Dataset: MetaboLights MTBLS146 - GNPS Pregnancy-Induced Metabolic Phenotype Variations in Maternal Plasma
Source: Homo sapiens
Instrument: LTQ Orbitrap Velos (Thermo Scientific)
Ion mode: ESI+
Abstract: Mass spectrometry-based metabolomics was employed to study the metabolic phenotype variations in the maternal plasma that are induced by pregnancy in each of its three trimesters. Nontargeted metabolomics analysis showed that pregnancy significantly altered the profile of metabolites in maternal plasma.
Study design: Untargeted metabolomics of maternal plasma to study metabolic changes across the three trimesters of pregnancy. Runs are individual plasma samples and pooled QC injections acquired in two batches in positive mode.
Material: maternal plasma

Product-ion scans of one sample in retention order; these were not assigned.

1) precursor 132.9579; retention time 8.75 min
88.0906 : 8%; 88.9723 : 100%; 90.0812 : 4%; 91.0832 : 4%; 97.1147 : 3%; 101.0163 : 47%;
105.1041 : 20%; 115.0485 : 6%

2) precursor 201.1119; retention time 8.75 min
101.0526 : 5%; 111.0899 : 26%; 129.0497 : 87%; 147.0860 : 5%; 155.0309 : 10%; 157.0287 : 4%;
165.1099 : 3%; 168.9920 : 6%; 170.9605 : 4%; 173.0823 : 3%; 183.0926 : 100%; 186.1376 : 2%

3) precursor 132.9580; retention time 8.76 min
86.1111 : 12%; 88.0629 : 8%; 88.9944 : 100%; 90.0307 : 4%; 91.0515 : 3%; 101.0303 : 47%;
105.1083 : 18%; 115.0816 : 4%

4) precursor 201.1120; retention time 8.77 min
101.0926 : 4%; 111.1053 : 26%; 129.0686 : 84%; 147.0678 : 7%; 153.1333 : 3%; 155.0657 : 8%;
157.0878 : 2%; 165.1984 : 2%; 169.1375 : 6%; 171.0377 : 4%; 173.1795 : 2%; 183.1227 : 100%;
186.2113 : 2%

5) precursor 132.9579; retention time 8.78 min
87.1066 : 17%; 88.0600 : 8%; 89.0092 : 100%; 90.0572 : 4%; 91.0925 : 3%; 101.0705 : 44%;
105.1020 : 22%; 115.0941 : 4%

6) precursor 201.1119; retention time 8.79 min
101.0848 : 4%; 111.0757 : 29%; 129.0373 : 91%; 147.0555 : 6%; 153.0705 : 2%; 155.0112 : 7%;
157.0006 : 3%; 165.1092 : 3%; 169.0205 : 7%; 171.0751 : 3%; 173.1172 : 3%; 183.0620 : 100%;
183.9960 : 3%; 186.0820 : 3%

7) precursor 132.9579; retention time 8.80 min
86.1185 : 14%; 87.0803 : 17%; 88.0779 : 8%; 88.9592 : 100%; 90.0870 : 4%; 91.0667 : 4%;
97.0703 : 3%; 101.0126 : 44%; 105.0674 : 20%; 115.0779 : 5%

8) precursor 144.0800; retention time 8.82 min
84.0343 : 46%; 98.1096 : 70%; 99.0719 : 6%; 100.0613 : 11%; 100.9962 : 17%; 102.0824 : 12%;
111.1175 : 14%; 112.0517 : 100%; 114.0911 : 4%; 116.1384 : 40%; 117.0609 : 30%; 125.1060 : 5%;
126.0812 : 62%; 127.1601 : 34%; 128.0755 : 5%

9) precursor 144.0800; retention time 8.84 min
85.0823 : 3%; 88.0950 : 14%; 101.1111 : 30%; 102.0683 : 7%; 109.0648 : 2%; 111.1344 : 10%;
112.0966 : 100%; 114.0325 : 7%; 116.0954 : 21%; 117.1266 : 73%; 126.1429 : 31%

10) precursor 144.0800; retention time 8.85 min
84.1040 : 48%; 85.1218 : 3%; 100.0109 : 4%; 100.9608 : 11%; 102.0101 : 2%; 113.9017 : 7%;
115.0780 : 5%; 116.1049 : 23%; 117.0879 : 70%; 118.0350 : 7%; 126.1307 : 26%; 127.0522 : 100%;
130.1473 : 6%; 134.0555 : 3%

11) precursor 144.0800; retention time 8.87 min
74.0750 : 5%; 99.1364 : 13%; 99.9948 : 12%; 101.0903 : 15%; 113.0783 : 10%; 127.1302 : 100%;
128.0403 : 15%

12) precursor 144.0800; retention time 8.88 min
99.0803 : 14%; 101.1384 : 20%; 102.9787 : 8%; 108.9645 : 8%; 111.1367 : 14%; 113.0453 : 4%;
115.0813 : 3%; 127.0566 : 100%

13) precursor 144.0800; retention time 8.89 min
84.0921 : 5%; 99.0968 : 12%; 100.1375 : 10%; 100.9459 : 7%; 102.1211 : 7%; 111.0838 : 15%;
112.0985 : 37%; 117.1191 : 61%; 127.1247 : 100%; 128.1280 : 14%

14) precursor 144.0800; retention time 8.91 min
84.0686 : 19%; 85.0652 : 6%; 99.0688 : 46%; 100.0652 : 19%; 101.1237 : 2%; 111.0898 : 11%;
112.0334 : 40%; 116.0736 : 20%; 117.1155 : 56%; 118.0980 : 3%; 126.1276 : 14%; 127.0240 : 100%;
134.0840 : 3%

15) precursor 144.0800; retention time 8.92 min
86.1134 : 2%; 99.0997 : 17%; 101.1138 : 9%; 103.1351 : 2%; 112.1414 : 24%; 114.1072 : 4%;
115.1238 : 10%; 118.1382 : 3%; 127.1373 : 100%; 129.0824 : 4%; 136.1807 : 12%

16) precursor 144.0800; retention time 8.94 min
84.0941 : 16%; 98.1299 : 24%; 99.0545 : 28%; 100.9819 : 3%; 109.0460 : 3%; 111.0363 : 2%;
113.0148 : 2%; 116.1389 : 45%; 126.1590 : 30%; 127.0857 : 100%; 128.1451 : 7%

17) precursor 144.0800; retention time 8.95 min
67.0988 : 2%; 85.0488 : 10%; 98.1351 : 23%; 99.1342 : 36%; 100.0841 : 4%; 101.1356 : 14%;
102.9517 : 3%; 112.0670 : 21%; 113.0583 : 3%; 115.0333 : 2%; 116.1390 : 8%; 126.0736 : 7%;
127.0964 : 100%; 128.0462 : 5%; 129.0540 : 3%

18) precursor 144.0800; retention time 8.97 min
99.1249 : 31%; 101.0769 : 3%; 102.1414 : 4%; 113.0762 : 3%; 116.1378 : 14%; 127.1343 : 100%;
128.0990 : 3%

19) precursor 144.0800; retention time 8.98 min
85.0041 : 6%; 101.0411 : 4%; 102.1392 : 6%; 109.0488 : 2%; 112.0346 : 54%; 113.0086 : 7%;
115.1128 : 3%; 116.0654 : 7%; 117.1142 : 22%; 118.0922 : 3%; 126.0685 : 21%; 127.0136 : 100%;
128.0395 : 2%

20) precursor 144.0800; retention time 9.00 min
101.0816 : 7%; 127.0936 : 100%; 129.1464 : 3%

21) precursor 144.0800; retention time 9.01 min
84.0573 : 16%; 85.0620 : 5%; 98.1281 : 22%; 99.0802 : 25%; 100.0312 : 2%; 101.0471 : 7%;
109.0702 : 7%; 112.1008 : 38%; 113.0459 : 3%; 115.0424 : 4%; 117.1066 : 6%; 126.0859 : 20%;
127.0559 : 100%

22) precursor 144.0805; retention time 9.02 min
85.1112 : 6%; 98.1166 : 26%; 99.0434 : 30%; 100.1131 : 2%; 100.9813 : 7%; 102.1064 : 4%;
109.0871 : 3%; 111.1198 : 5%; 112.0917 : 45%; 113.0112 : 5%; 115.0785 : 4%; 117.0309 : 5%;
126.1173 : 22%; 127.0620 : 100%

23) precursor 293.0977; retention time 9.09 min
132.1738 : 100%; 247.1459 : 63%; 249.1474 : 2%; 261.1936 : 4%; 275.2458 : 7%

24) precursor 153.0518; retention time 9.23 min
79.1088 : 5%; 83.0918 : 8%; 93.0722 : 16%; 95.0368 : 8%; 107.1178 : 19%; 109.1148 : 12%;
111.0818 : 21%; 117.1005 : 2%; 121.0704 : 84%; 123.1319 : 3%; 125.1123 : 60%; 135.0740 : 100%;
136.1008 : 7%; 137.1308 : 2%; 139.0727 : 10%

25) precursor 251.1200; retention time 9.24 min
190.9792 : 7%; 193.0646 : 2%; 204.9434 : 10%; 206.2598 : 3%; 207.0654 : 7%; 208.9861 : 5%;
219.0005 : 22%; 222.9853 : 100%; 233.1421 : 15%; 235.9507 : 2%; 236.9945 : 3%

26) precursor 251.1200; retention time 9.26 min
190.9962 : 7%; 204.9681 : 10%; 206.1400 : 3%; 207.0550 : 6%; 209.0445 : 4%; 218.9940 : 16%;
223.0266 : 100%; 233.1628 : 12%

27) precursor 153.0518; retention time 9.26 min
81.1153 : 3%; 109.1448 : 11%; 120.1625 : 2%; 121.0633 : 97%; 122.1452 : 3%; 123.1417 : 5%;
125.0928 : 56%; 135.0856 : 100%; 136.1580 : 10%; 139.1029 : 7%

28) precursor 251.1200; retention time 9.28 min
191.0347 : 6%; 204.9352 : 8%; 205.9908 : 3%; 207.0941 : 6%; 209.1513 : 3%; 218.9817 : 18%;
223.0031 : 100%; 233.1389 : 13%; 237.0996 : 2%

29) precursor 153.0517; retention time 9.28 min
97.0667 : 8%; 107.0728 : 15%; 111.1377 : 18%; 112.1540 : 2%; 121.0397 : 86%; 122.1191 : 4%;
123.0262 : 3%; 125.0836 : 57%; 135.0668 : 100%; 136.0559 : 6%; 139.0906 : 7%

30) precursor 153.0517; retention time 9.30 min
71.0681 : 2%; 79.0440 : 3%; 81.0989 : 4%; 95.1192 : 5%; 97.1123 : 7%; 109.0465 : 8%;
110.1056 : 3%; 121.0248 : 100%; 122.1249 : 3%; 123.1604 : 4%; 125.0630 : 51%; 135.0806 : 78%;
136.0443 : 7%; 137.1321 : 3%; 139.1862 : 10%

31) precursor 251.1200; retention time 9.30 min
191.1181 : 5%; 205.0523 : 7%; 206.1420 : 2%; 207.0843 : 4%; 209.0883 : 4%; 218.9638 : 20%;
222.9966 : 100%; 233.1124 : 12%

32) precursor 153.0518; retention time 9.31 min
81.1051 : 4%; 97.0941 : 9%; 107.0785 : 19%; 109.1298 : 8%; 110.1414 : 4%; 111.0888 : 20%;
121.0546 : 100%; 123.0483 : 3%; 125.0705 : 50%; 126.0817 : 2%; 135.0675 : 98%; 136.0336 : 7%;
139.0767 : 11%

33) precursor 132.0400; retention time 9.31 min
86.0903 : 100%; 86.9910 : 6%; 87.9964 : 12%; 88.9874 : 69%; 99.9332 : 11%; 101.0094 : 2%;
102.0862 : 3%; 104.0939 : 6%; 105.0746 : 5%; 114.0751 : 5%

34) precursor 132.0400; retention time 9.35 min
87.0147 : 9%; 88.0266 : 10%; 88.9788 : 100%; 90.1280 : 2%; 99.9678 : 7%; 104.1055 : 5%;
105.0406 : 9%; 114.1267 : 6%

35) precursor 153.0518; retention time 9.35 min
83.1088 : 8%; 107.1227 : 22%; 121.0447 : 100%; 123.1001 : 6%; 125.0669 : 60%; 135.0628 : 88%;
136.1251 : 6%; 139.0618 : 10%

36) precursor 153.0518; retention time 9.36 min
83.1104 : 5%; 93.1167 : 10%; 107.1165 : 17%; 111.1071 : 15%; 121.0760 : 100%; 125.0702 : 48%;
135.0774 : 69%; 136.1605 : 6%; 139.0960 : 6%

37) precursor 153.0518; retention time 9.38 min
93.1123 : 11%; 95.0912 : 9%; 97.0950 : 5%; 107.0718 : 14%; 109.0481 : 8%; 121.0318 : 100%;
123.1167 : 3%; 125.0735 : 40%; 135.0656 : 77%; 136.1277 : 6%; 139.0342 : 7%

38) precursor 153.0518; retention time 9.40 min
81.0760 : 4%; 93.0744 : 14%; 97.0759 : 4%; 107.1217 : 13%; 109.0673 : 6%; 110.1381 : 3%;
111.1016 : 16%; 121.0314 : 100%; 123.1042 : 6%; 125.0855 : 41%; 135.1445 : 73%; 136.1584 : 3%;
139.0036 : 7%

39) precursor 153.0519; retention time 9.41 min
83.0558 : 3%; 93.0943 : 7%; 95.1306 : 5%; 121.0324 : 100%; 123.0653 : 5%; 125.0898 : 42%;
135.1176 : 72%; 136.0255 : 6%; 139.1276 : 7%

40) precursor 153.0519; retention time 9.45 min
83.0758 : 8%; 97.1047 : 7%; 107.1241 : 15%; 111.1052 : 16%; 121.0395 : 100%; 123.0857 : 5%;
125.0923 : 34%; 135.0984 : 77%; 136.1373 : 4%; 139.0493 : 10%

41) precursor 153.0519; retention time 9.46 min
111.1499 : 15%; 121.0880 : 100%; 123.0938 : 4%; 125.1100 : 37%; 135.1264 : 73%; 136.0771 : 9%;
138.1720 : 3%; 139.1239 : 8%

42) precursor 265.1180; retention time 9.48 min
136.1599 : 6%; 147.1234 : 8%; 219.1606 : 9%; 220.1716 : 2%; 223.0969 : 2%; 237.0510 : 3%;
247.3111 : 100%

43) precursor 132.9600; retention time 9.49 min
87.0745 : 8%; 88.9759 : 100%; 90.0838 : 3%; 101.1102 : 21%; 105.0840 : 10%

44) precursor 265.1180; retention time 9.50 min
136.1477 : 7%; 147.1648 : 12%; 219.1744 : 11%; 220.1639 : 3%; 223.1328 : 4%; 237.1093 : 4%;
247.2672 : 100%

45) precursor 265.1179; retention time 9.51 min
136.1775 : 6%; 147.1639 : 12%; 219.1804 : 11%; 220.2094 : 3%; 223.1159 : 4%; 237.1042 : 4%;
247.2647 : 100%

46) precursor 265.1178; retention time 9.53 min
147.1433 : 12%; 219.1855 : 11%; 220.1942 : 3%; 223.0977 : 4%; 237.1713 : 4%; 247.2622 : 100%

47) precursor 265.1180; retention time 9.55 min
136.1555 : 6%; 147.1455 : 12%; 219.1569 : 11%; 220.1606 : 4%; 223.1166 : 5%; 237.1039 : 5%;
247.2128 : 100%

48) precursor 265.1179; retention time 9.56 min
136.1303 : 6%; 147.1178 : 11%; 207.2099 : 2%; 219.1110 : 12%; 220.1413 : 3%; 223.0852 : 6%;
233.0947 : 2%; 237.0640 : 7%; 247.2101 : 100%

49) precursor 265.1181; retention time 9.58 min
130.1265 : 100%; 136.1449 : 4%; 147.1334 : 8%; 207.2408 : 2%; 219.1489 : 9%; 220.2042 : 3%;
223.1111 : 6%; 237.1240 : 8%; 247.2470 : 70%

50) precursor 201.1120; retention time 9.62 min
111.1104 : 27%; 129.1051 : 94%; 147.1063 : 7%; 153.1342 : 2%; 155.0797 : 4%; 157.0687 : 3%;
169.0742 : 9%; 171.0339 : 4%; 173.1008 : 3%; 183.1344 : 100%

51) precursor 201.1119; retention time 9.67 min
111.0605 : 29%; 129.0626 : 94%; 144.1631 : 6%; 147.0600 : 8%; 153.1590 : 2%; 155.0973 : 5%;
157.0602 : 3%; 165.0862 : 2%; 169.0778 : 8%; 171.0900 : 2%; 173.0890 : 4%; 183.0506 : 100%
